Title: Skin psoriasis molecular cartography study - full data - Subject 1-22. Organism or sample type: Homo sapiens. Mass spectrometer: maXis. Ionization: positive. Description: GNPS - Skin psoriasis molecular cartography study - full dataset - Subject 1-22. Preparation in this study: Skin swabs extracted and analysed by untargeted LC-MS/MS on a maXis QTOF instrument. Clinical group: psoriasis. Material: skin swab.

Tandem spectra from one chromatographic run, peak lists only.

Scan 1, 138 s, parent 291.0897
291.0912 Th / 57
285.1387 Th / 18
273.1362 Th / 18
268.9850 Th / 8
254.0739 Th / 12
249.0716 Th / 11
207.0644 Th / 15
205.0847 Th / 20
179.0688 Th / 12
169.0420 Th / 18
167.0638 Th / 25
165.0574 Th / 32
162.0045 Th / 5
151.0397 Th / 18
147.0528 Th / 23
139.0395 Th / 100
125.0349 Th / 27
123.0418 Th / 20
84.0447 Th / 18

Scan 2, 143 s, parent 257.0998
257.1010 Th / 100
140.0730 Th / 16

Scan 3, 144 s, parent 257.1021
257.1022 Th / 100
239.1605 Th / 4
215.0099 Th / 3
119.0853 Th / 5

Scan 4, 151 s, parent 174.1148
174.1134 Th / 10
156.0991 Th / 12
132.1076 Th / 13
132.0041 Th / 7
128.1066 Th / 100
127.1099 Th / 5
103.0732 Th / 8
86.0954 Th / 7

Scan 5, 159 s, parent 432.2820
432.2774 Th / 61
418.7310 Th / 1
418.4069 Th / 1
417.2530 Th / 5
416.2590 Th / 27
415.3009 Th / 2
415.2523 Th / 100
395.1261 Th / 3
387.2389 Th / 3
371.2292 Th / 2
356.2062 Th / 5
342.1216 Th / 3
331.2252 Th / 4
327.1988 Th / 4
315.0611 Th / 3
265.1716 Th / 1
239.1510 Th / 3
237.0269 Th / 3
223.1458 Th / 3
222.1447 Th / 4
221.1392 Th / 3
193.0668 Th / 4
178.1167 Th / 4
177.1122 Th / 8
134.0846 Th / 2
133.0833 Th / 17
131.0766 Th / 3
89.0607 Th / 14

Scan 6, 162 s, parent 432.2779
432.2780 Th / 51
418.2478 Th / 3
417.2612 Th / 4
416.4046 Th / 2
416.2553 Th / 14
415.2533 Th / 100
412.9272 Th / 2
397.2439 Th / 2
372.2067 Th / 3
371.2184 Th / 6
370.3537 Th / 2
367.0310 Th / 3
351.1249 Th / 4
306.1793 Th / 4
295.0775 Th / 2
265.1591 Th / 5
240.9900 Th / 4
239.1535 Th / 5
238.0903 Th / 1
231.8380 Th / 2
133.0873 Th / 23

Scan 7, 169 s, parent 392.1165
381.1015 Th / 8
353.0531 Th / 7
329.1938 Th / 8
323.0614 Th / 31
299.0085 Th / 8
297.1151 Th / 8
277.0686 Th / 12
269.1096 Th / 9
268.0706 Th / 100
251.0503 Th / 10
250.1056 Th / 17
249.1017 Th / 34
233.0333 Th / 16
231.0492 Th / 8
222.0454 Th / 16
219.0385 Th / 15
217.0457 Th / 9
215.0208 Th / 12
213.0051 Th / 9
210.8487 Th / 11
208.0342 Th / 16
204.0658 Th / 12
203.0901 Th / 25
203.0522 Th / 41
197.0050 Th / 8
193.0174 Th / 8
187.0222 Th / 20
185.0425 Th / 55
185.0128 Th / 9
180.0153 Th / 11
176.9460 Th / 9
163.0337 Th / 9
158.0199 Th / 17
157.0508 Th / 44
157.0234 Th / 8
123.0768 Th / 10

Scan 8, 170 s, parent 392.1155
385.0695 Th / 5
373.0296 Th / 6
365.0932 Th / 6
299.0465 Th / 5
279.0765 Th / 10
277.0842 Th / 11
268.0722 Th / 100
268.0182 Th / 5
261.0627 Th / 7
259.0093 Th / 6
251.0425 Th / 9
249.0974 Th / 21
233.0332 Th / 15
231.0489 Th / 15
222.0433 Th / 14
218.0636 Th / 8
217.0381 Th / 9
213.0141 Th / 6
209.0650 Th / 9
208.0269 Th / 13
205.0334 Th / 7
203.0904 Th / 31
203.0521 Th / 21
196.0287 Th / 5
191.0237 Th / 8
190.0340 Th / 6
185.0462 Th / 52
181.0479 Th / 6
180.0162 Th / 18
171.0138 Th / 7
162.0351 Th / 5
162.0032 Th / 7
157.0504 Th / 17
157.0125 Th / 12
139.0034 Th / 5
111.0112 Th / 9

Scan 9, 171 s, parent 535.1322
535.1316 Th / 100
518.1475 Th / 20
517.1322 Th / 27
473.1238 Th / 19
445.1095 Th / 17
429.0751 Th / 53
413.0654 Th / 17
403.1031 Th / 17
379.0354 Th / 23
372.0703 Th / 17
360.0969 Th / 18
347.0686 Th / 24
330.9786 Th / 23
305.0543 Th / 24
293.0716 Th / 19
289.0467 Th / 20
287.0592 Th / 47
286.1353 Th / 39
285.1310 Th / 81
282.1193 Th / 18
281.0514 Th / 50
279.0774 Th / 19
277.0572 Th / 51
271.0880 Th / 39
261.0680 Th / 60
259.0082 Th / 18
245.0448 Th / 21
233.0338 Th / 36
223.0020 Th / 23
213.0084 Th / 20
199.9817 Th / 26
185.0729 Th / 17
177.1131 Th / 20
157.0169 Th / 25
133.0837 Th / 19
115.0556 Th / 23

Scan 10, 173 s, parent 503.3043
503.3111 Th / 100
499.7536 Th / 7
459.2801 Th / 21
428.1620 Th / 5
416.2697 Th / 15
409.8180 Th / 9
398.1629 Th / 8
397.2403 Th / 6
375.1395 Th / 8
371.2220 Th / 10
353.2081 Th / 8
351.0779 Th / 11
338.0354 Th / 14
309.1885 Th / 9
283.1812 Th / 11
271.0731 Th / 16
265.1645 Th / 9
263.0404 Th / 9
255.0865 Th / 7
254.1533 Th / 16
254.1029 Th / 14
239.1435 Th / 10
237.1327 Th / 8
221.1405 Th / 24
219.1182 Th / 12
207.0920 Th / 8
177.1112 Th / 24
175.0947 Th / 9
133.0873 Th / 48
129.1077 Th / 22
107.0736 Th / 16
89.0598 Th / 7

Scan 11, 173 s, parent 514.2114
392.1163 Th / 3
277.0733 Th / 1
271.0823 Th / 5
268.0716 Th / 23
267.1310 Th / 1
266.1224 Th / 15
254.0556 Th / 2
251.1037 Th / 2
250.0992 Th / 9
249.0971 Th / 100
247.0636 Th / 2
245.0445 Th / 2
233.0514 Th / 3
231.0854 Th / 4
231.0549 Th / 2
224.0451 Th / 2
219.0381 Th / 1
217.0352 Th / 1
213.0773 Th / 4
204.0975 Th / 3
204.0584 Th / 2
203.0906 Th / 21
203.0552 Th / 6
203.0200 Th / 1
196.0403 Th / 1
187.0590 Th / 1
185.0417 Th / 4
175.0606 Th / 14
158.0524 Th / 3
157.0501 Th / 34
115.0427 Th / 1
105.0146 Th / 2

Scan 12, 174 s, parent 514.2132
392.1184 Th / 3
271.0762 Th / 2
269.0695 Th / 2
268.0701 Th / 22
267.1259 Th / 3
266.1239 Th / 14
254.0566 Th / 2
251.1057 Th / 1
250.0994 Th / 14
249.0971 Th / 100
233.0506 Th / 2
231.0849 Th / 4
231.0512 Th / 2
224.0418 Th / 2
217.0362 Th / 3
213.0790 Th / 2
204.0974 Th / 2
203.0914 Th / 21
203.0543 Th / 6
185.0451 Th / 3
175.0591 Th / 16
171.0425 Th / 1
169.0152 Th / 1
158.0543 Th / 2
157.0493 Th / 35
157.0160 Th / 1

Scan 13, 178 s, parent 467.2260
467.2251 Th / 100
465.2443 Th / 5
450.0545 Th / 4
449.2538 Th / 4
443.2350 Th / 5
439.8457 Th / 5
426.0324 Th / 5
423.2014 Th / 2
422.1041 Th / 7
407.2312 Th / 7
390.1498 Th / 6
375.9085 Th / 6
349.1524 Th / 4
341.0646 Th / 3
320.1050 Th / 4
309.2722 Th / 2
309.1630 Th / 5
245.0206 Th / 4
234.0688 Th / 4
177.0980 Th / 5

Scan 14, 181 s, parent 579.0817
575.0071 Th / 9
519.0589 Th / 11
459.0977 Th / 9
435.0674 Th / 9
419.0680 Th / 11
418.0465 Th / 36
417.0502 Th / 100
399.0428 Th / 14
375.0369 Th / 96
358.0276 Th / 15
357.0311 Th / 47
339.0221 Th / 8
334.0300 Th / 32
333.0256 Th / 46
332.8686 Th / 9
332.0557 Th / 8
311.0463 Th / 11
307.0518 Th / 16
289.0363 Th / 12
283.0986 Th / 8
279.0174 Th / 8
273.0270 Th / 24
259.0728 Th / 9
255.0178 Th / 39
253.0132 Th / 10
238.0105 Th / 18
237.0070 Th / 53
230.9590 Th / 9
221.0796 Th / 8
218.9951 Th / 30
211.0298 Th / 9
199.1080 Th / 9
194.9949 Th / 8
176.9820 Th / 8
175.0134 Th / 22
163.0417 Th / 11

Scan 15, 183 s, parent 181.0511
171.0610 Th / 100
166.0590 Th / 88
149.0633 Th / 29

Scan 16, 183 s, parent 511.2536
511.2519 Th / 100
493.2628 Th / 6
477.1230 Th / 3
465.8331 Th / 5
451.2065 Th / 6
450.1409 Th / 7
432.1117 Th / 5
359.2454 Th / 9
329.0634 Th / 5
314.0080 Th / 9
284.0898 Th / 6
263.9265 Th / 2
255.0649 Th / 4
249.0006 Th / 4
209.1176 Th / 7
191.0638 Th / 4

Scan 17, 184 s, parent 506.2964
506.2935 Th / 78
503.3263 Th / 18
490.9904 Th / 11
457.2175 Th / 5
454.2516 Th / 45
453.6646 Th / 12
453.2510 Th / 100
447.2189 Th / 15
413.2279 Th / 14
401.1150 Th / 18
385.1033 Th / 11
383.1634 Th / 16
365.1560 Th / 13
341.9599 Th / 18
324.1535 Th / 18
300.9972 Th / 13
235.1003 Th / 40
233.1231 Th / 31
233.0825 Th / 22
209.1561 Th / 14
193.0207 Th / 19
192.0724 Th / 17
191.1386 Th / 23
191.0723 Th / 16
190.0958 Th / 12
189.0908 Th / 43
177.1059 Th / 17
147.0715 Th / 5
147.0444 Th / 35
145.0651 Th / 37
133.0422 Th / 13

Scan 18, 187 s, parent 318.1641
307.6687 Th / 56
280.0150 Th / 34
277.1375 Th / 44
276.0539 Th / 44
273.0377 Th / 37
269.0979 Th / 34
259.9872 Th / 29
244.1253 Th / 52
235.0662 Th / 47
227.1564 Th / 42
221.1473 Th / 16
198.0912 Th / 67
194.9982 Th / 31
187.0619 Th / 35
181.0534 Th / 43
133.0865 Th / 100
99.1020 Th / 42

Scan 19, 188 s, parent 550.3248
550.3236 Th / 100
548.2291 Th / 11
548.0545 Th / 5
547.2166 Th / 39
531.1817 Th / 7
527.5049 Th / 2
512.4714 Th / 5
503.1347 Th / 7
499.3774 Th / 2
499.2662 Th / 7
498.2828 Th / 14
497.2791 Th / 73
491.1281 Th / 7
479.2466 Th / 8
478.2553 Th / 7
427.1585 Th / 7
366.9656 Th / 8
358.9895 Th / 4
353.2246 Th / 6
348.1310 Th / 5
313.0690 Th / 8
308.9926 Th / 4
293.1641 Th / 5
291.1747 Th / 4
279.1358 Th / 5
247.1325 Th / 7
239.1451 Th / 8
235.1013 Th / 20
233.1205 Th / 12
191.0747 Th / 27
189.0862 Th / 8
177.1065 Th / 7
163.0405 Th / 9
147.0453 Th / 16
145.0647 Th / 8
143.1042 Th / 10

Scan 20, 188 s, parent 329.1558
329.1567 Th / 100
299.9698 Th / 5
295.1266 Th / 2
293.2115 Th / 3
285.9902 Th / 3
271.0840 Th / 4
269.0181 Th / 5
263.1041 Th / 4
253.1001 Th / 4
207.2130 Th / 5
175.0715 Th / 5
137.0619 Th / 13
125.0570 Th / 6
122.1017 Th / 2
97.0617 Th / 5
91.0521 Th / 6

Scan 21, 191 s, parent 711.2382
711.2369 Th / 89
547.1652 Th / 3
524.6829 Th / 4
509.1900 Th / 6
393.1047 Th / 10
378.1829 Th / 4
377.1112 Th / 7
376.0992 Th / 7
375.0993 Th / 72
373.1800 Th / 4
357.0787 Th / 7
350.1184 Th / 6
349.1178 Th / 8
333.0922 Th / 7
332.1066 Th / 20
331.1078 Th / 100
329.0939 Th / 6
329.0541 Th / 10
307.0986 Th / 4
304.1158 Th / 3
303.1128 Th / 11
303.0729 Th / 22
301.0594 Th / 20
289.0999 Th / 7
286.0671 Th / 6
285.0657 Th / 51
283.0569 Th / 5
279.1117 Th / 9
275.0815 Th / 19
259.0469 Th / 4
257.0724 Th / 18
219.1045 Th / 4
192.0591 Th / 4
191.0589 Th / 23
173.0472 Th / 24
135.1019 Th / 4

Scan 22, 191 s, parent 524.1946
473.9579 Th / 7
393.1074 Th / 25
376.0963 Th / 15
375.1067 Th / 59
357.1206 Th / 7
356.1265 Th / 55
349.1224 Th / 7
337.1481 Th / 13
333.0881 Th / 17
332.1114 Th / 39
331.1082 Th / 100
311.0368 Th / 7
305.0512 Th / 10
303.1056 Th / 16
303.0792 Th / 32
301.0604 Th / 14
298.0774 Th / 7
289.1029 Th / 15
285.0636 Th / 53
275.0800 Th / 18
266.0644 Th / 8
259.0947 Th / 11
259.0501 Th / 9
257.0720 Th / 15
229.0731 Th / 44
209.0700 Th / 13
191.0581 Th / 45
187.0344 Th / 8
185.0852 Th / 13
185.0432 Th / 11
173.0510 Th / 65
157.0512 Th / 10
135.1015 Th / 18
133.1083 Th / 8
129.0197 Th / 8
117.0931 Th / 17

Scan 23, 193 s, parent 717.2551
698.2509 Th / 2
697.2458 Th / 2
469.9844 Th / 1
433.0745 Th / 2
383.1234 Th / 3
382.1102 Th / 23
381.1096 Th / 100
376.0994 Th / 3
360.1311 Th / 2
359.1277 Th / 13
344.0539 Th / 2
341.0143 Th / 2
333.1009 Th / 4
321.0684 Th / 1
275.0698 Th / 3
261.0665 Th / 2
250.0747 Th / 2
249.1403 Th / 1
249.0658 Th / 4
248.1344 Th / 2
229.0099 Th / 3
220.0169 Th / 2
219.0249 Th / 2
205.0063 Th / 12
203.0303 Th / 2
199.0934 Th / 2
199.0516 Th / 1
198.0763 Th / 1
179.0648 Th / 6
175.0313 Th / 4
159.9642 Th / 1
133.0807 Th / 2
131.0810 Th / 2
117.0897 Th / 1
111.0484 Th / 2
99.0377 Th / 3

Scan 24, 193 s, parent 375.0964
373.1429 Th / 22
331.1056 Th / 100
329.0585 Th / 23
303.0703 Th / 20
275.0815 Th / 25
273.0929 Th / 31
257.0735 Th / 31
211.1164 Th / 35
195.1173 Th / 26
192.0598 Th / 14
191.0590 Th / 23
188.0687 Th / 44
186.0838 Th / 31
183.0488 Th / 22
177.0529 Th / 25

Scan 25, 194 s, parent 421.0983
405.1801 Th / 15
403.1804 Th / 11
402.1700 Th / 11
393.1112 Th / 33
383.1451 Th / 17
376.1139 Th / 15
375.0977 Th / 56
331.1071 Th / 12
330.1153 Th / 15
319.1124 Th / 9
315.0888 Th / 11
303.1130 Th / 57
303.0779 Th / 18
301.0628 Th / 15
285.0555 Th / 19
276.0938 Th / 14
275.0804 Th / 11
266.1089 Th / 38
265.1013 Th / 19
257.0711 Th / 28
247.0985 Th / 10
235.0935 Th / 19
232.1066 Th / 11
218.1065 Th / 9
217.0832 Th / 32
209.0689 Th / 23
206.0930 Th / 21
205.0868 Th / 100
191.0552 Th / 27
191.0315 Th / 11
190.0655 Th / 22
174.0631 Th / 17
173.0563 Th / 22
167.0721 Th / 12
158.0189 Th / 10
86.0978 Th / 10

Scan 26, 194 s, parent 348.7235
347.0740 Th / 32
331.1580 Th / 16
327.1958 Th / 23
313.1516 Th / 17
265.1594 Th / 20
259.0745 Th / 6
227.9284 Th / 21
221.1341 Th / 32
219.0776 Th / 16
177.1393 Th / 8
177.1131 Th / 27
166.0917 Th / 31
163.0435 Th / 30
161.1184 Th / 21
160.1206 Th / 25
151.0959 Th / 23
133.0858 Th / 100
117.0902 Th / 23
89.0597 Th / 42

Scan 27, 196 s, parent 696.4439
693.3765 Th / 7
680.3976 Th / 17
679.4224 Th / 13
676.3844 Th / 7
649.1700 Th / 9
623.0661 Th / 8
621.2254 Th / 8
617.3585 Th / 9
585.0322 Th / 7
512.0284 Th / 12
475.1179 Th / 7
471.1245 Th / 8
454.0840 Th / 11
431.1279 Th / 9
422.9857 Th / 9
415.2466 Th / 9
401.1319 Th / 8
381.4160 Th / 14
381.1820 Th / 6
360.1281 Th / 12
359.1337 Th / 100
353.2168 Th / 8
343.1125 Th / 9
328.1702 Th / 9
309.1560 Th / 7
308.9705 Th / 9
303.1532 Th / 9
302.0884 Th / 9
267.1217 Th / 10
265.0204 Th / 9
258.0779 Th / 7
246.8996 Th / 7
221.1354 Th / 14
207.0909 Th / 6
177.1122 Th / 44
133.0871 Th / 62

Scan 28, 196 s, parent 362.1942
362.1938 Th / 9
360.1346 Th / 100
345.9389 Th / 5
342.1370 Th / 4
338.9105 Th / 5
333.1050 Th / 6
319.1356 Th / 6
319.1045 Th / 7
317.1961 Th / 3
314.1231 Th / 13
285.0585 Th / 3
272.0841 Th / 8
242.1120 Th / 6
237.0252 Th / 6
223.1027 Th / 5
221.1079 Th / 3
200.1022 Th / 4
194.0748 Th / 6
158.0923 Th / 6
89.0586 Th / 14

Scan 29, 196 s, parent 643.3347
643.3336 Th / 100
641.3872 Th / 5
640.3866 Th / 5
639.3028 Th / 4
627.3430 Th / 1
626.3253 Th / 3
625.3199 Th / 9
599.2827 Th / 3
587.3309 Th / 2
580.2169 Th / 3
546.1752 Th / 2
545.1956 Th / 3
540.0096 Th / 5
538.0071 Th / 3
522.3643 Th / 2
521.1086 Th / 2
492.8278 Th / 3
455.0539 Th / 2
413.1427 Th / 3
396.2124 Th / 6
379.0302 Th / 3
377.0346 Th / 3
348.9787 Th / 4
336.0172 Th / 4
333.1322 Th / 2
317.1627 Th / 1
295.1394 Th / 3
263.0897 Th / 3
249.0278 Th / 4
227.0663 Th / 4
227.0264 Th / 6
223.0693 Th / 2
220.0683 Th / 3
211.1114 Th / 4
169.0445 Th / 4
148.0532 Th / 4

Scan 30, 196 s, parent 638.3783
638.3710 Th / 100
586.3174 Th / 12
585.3277 Th / 49
566.0814 Th / 10
449.1023 Th / 12
438.1478 Th / 11
422.9683 Th / 18
381.1081 Th / 4
321.1172 Th / 11
311.0955 Th / 11
276.9590 Th / 12
269.1985 Th / 13
265.0694 Th / 9
237.0746 Th / 14
235.1028 Th / 23
234.1228 Th / 13
232.8948 Th / 9
191.0723 Th / 41
189.0955 Th / 29
179.1077 Th / 7
159.1047 Th / 17
155.9332 Th / 9
147.0461 Th / 47
145.0685 Th / 14
144.0473 Th / 13

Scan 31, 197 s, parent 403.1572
403.1591 Th / 100
401.1229 Th / 13
394.2128 Th / 3
393.2180 Th / 8
375.7612 Th / 3
369.1508 Th / 4
365.1445 Th / 3
355.1644 Th / 4
350.1858 Th / 5
349.1735 Th / 3
347.1606 Th / 4
342.2661 Th / 5
323.2388 Th / 3
313.1316 Th / 4
310.0736 Th / 3
305.1517 Th / 6
299.1110 Th / 5
298.9503 Th / 3
295.0699 Th / 6
263.0698 Th / 4
223.1402 Th / 3
221.1310 Th / 3
217.1063 Th / 5
189.0422 Th / 5
171.1455 Th / 5
167.0649 Th / 4
156.0781 Th / 4
133.0827 Th / 9
123.0849 Th / 6
114.9721 Th / 3
89.0586 Th / 8

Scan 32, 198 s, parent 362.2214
360.1684 Th / 5
345.1567 Th / 5
317.0990 Th / 3
314.1470 Th / 11
311.0727 Th / 5
304.0041 Th / 6
265.1647 Th / 13
263.1481 Th / 8
246.0584 Th / 4
237.1260 Th / 6
233.1308 Th / 7
222.1396 Th / 10
221.1377 Th / 13
177.1155 Th / 58
168.8932 Th / 4
151.0949 Th / 4
146.0941 Th / 12
137.0629 Th / 8
134.0888 Th / 4
133.0860 Th / 100
117.0874 Th / 15
89.0591 Th / 81

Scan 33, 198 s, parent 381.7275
375.1996 Th / 40
367.1907 Th / 41
359.2005 Th / 64
354.0300 Th / 42
345.1090 Th / 44
331.1727 Th / 22
327.2110 Th / 40
314.0653 Th / 37
305.1543 Th / 30
303.1110 Th / 24
303.0597 Th / 38
300.1245 Th / 30
277.2980 Th / 27
277.0957 Th / 47
266.1726 Th / 26
265.1762 Th / 30
253.1408 Th / 24
251.0842 Th / 38
247.0244 Th / 38
239.1475 Th / 53
221.1413 Th / 72
210.1215 Th / 54
195.1181 Th / 24
189.0496 Th / 38
177.1116 Th / 100
133.0861 Th / 91
112.0514 Th / 44
89.0548 Th / 66

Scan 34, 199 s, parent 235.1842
235.1804 Th / 100
173.0587 Th / 1
125.0374 Th / 1
87.0920 Th / 1
86.0957 Th / 17

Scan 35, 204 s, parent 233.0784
233.0764 Th / 100
215.1312 Th / 13
192.9524 Th / 8
175.1245 Th / 14
86.0979 Th / 34

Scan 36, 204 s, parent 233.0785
233.0788 Th / 100
209.1173 Th / 2
191.0613 Th / 2
155.1313 Th / 2
86.0957 Th / 12

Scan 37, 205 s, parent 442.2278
442.2331 Th / 9
440.2127 Th / 6
440.1845 Th / 3
427.2132 Th / 7
426.2053 Th / 17
425.2045 Th / 81
407.1886 Th / 3
406.2728 Th / 9
394.1423 Th / 3
380.1980 Th / 8
379.2354 Th / 3
379.1924 Th / 29
377.0413 Th / 5
335.1196 Th / 4
307.1487 Th / 3
293.1195 Th / 3
292.1184 Th / 18
291.1073 Th / 100
285.0569 Th / 3
273.1348 Th / 4
264.1151 Th / 7
263.1145 Th / 81
261.1071 Th / 4
261.0704 Th / 5
257.0784 Th / 6
246.1106 Th / 9
245.1021 Th / 80
233.0772 Th / 16
173.0461 Th / 7
155.0324 Th / 5
136.1042 Th / 15
135.1011 Th / 95
129.0557 Th / 7
118.0968 Th / 13
117.0906 Th / 56
111.0413 Th / 8

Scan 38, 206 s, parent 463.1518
463.1525 Th / 100
460.1421 Th / 8
443.0490 Th / 12
430.2561 Th / 10
420.1606 Th / 18
419.1587 Th / 29
417.1766 Th / 6
355.1738 Th / 9
347.0728 Th / 31
344.2140 Th / 11
329.0590 Th / 28
321.1833 Th / 8
307.1477 Th / 49
306.2356 Th / 5
305.0736 Th / 5
304.0834 Th / 8
303.0700 Th / 26
300.0343 Th / 6
298.2024 Th / 10
297.0355 Th / 14
291.1544 Th / 4
287.0496 Th / 9
285.0605 Th / 59
275.0806 Th / 10
254.0199 Th / 10
239.1521 Th / 14
233.0735 Th / 9
221.1171 Th / 12
219.0173 Th / 8
211.1067 Th / 9
209.0681 Th / 17
191.0659 Th / 35
185.9938 Th / 7
173.0478 Th / 21
163.0695 Th / 11
137.0584 Th / 12

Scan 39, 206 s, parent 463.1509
463.1515 Th / 100
420.1690 Th / 6
419.1651 Th / 7
391.2119 Th / 5
391.1672 Th / 6
370.0774 Th / 14
349.1591 Th / 5
329.0502 Th / 9
308.1428 Th / 14
307.1409 Th / 61
305.0516 Th / 10
303.0810 Th / 31
292.1189 Th / 8
287.1293 Th / 5
287.0474 Th / 11
286.0797 Th / 6
285.0654 Th / 23
277.0477 Th / 6
275.0887 Th / 6
263.1214 Th / 7
263.1056 Th / 6
259.0733 Th / 8
257.0635 Th / 5
256.0800 Th / 7
244.0523 Th / 6
243.0677 Th / 8
209.0709 Th / 22
191.0582 Th / 44
175.0272 Th / 6
173.0477 Th / 13
140.0512 Th / 7
139.0474 Th / 5
137.0598 Th / 6
129.0564 Th / 7
118.9918 Th / 6
111.0537 Th / 8

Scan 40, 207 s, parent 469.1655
469.1639 Th / 100
467.2506 Th / 7
465.0584 Th / 7
439.1873 Th / 11
423.1794 Th / 11
405.2460 Th / 8
393.2007 Th / 8
391.2016 Th / 9
359.2442 Th / 10
337.0770 Th / 7
336.0631 Th / 9
335.0751 Th / 9
325.0963 Th / 9
323.0621 Th / 7
307.0716 Th / 29
303.0757 Th / 7
294.0703 Th / 16
293.0557 Th / 33
291.0792 Th / 12
287.0743 Th / 20
263.0876 Th / 42
261.1298 Th / 11
250.0802 Th / 11
249.0686 Th / 37
228.0163 Th / 7
197.0738 Th / 17
195.0442 Th / 10
189.1018 Th / 9
185.0808 Th / 9
180.0652 Th / 7
179.0662 Th / 74
174.0739 Th / 11
157.0784 Th / 8
135.0419 Th / 10
129.1087 Th / 12
121.0267 Th / 11
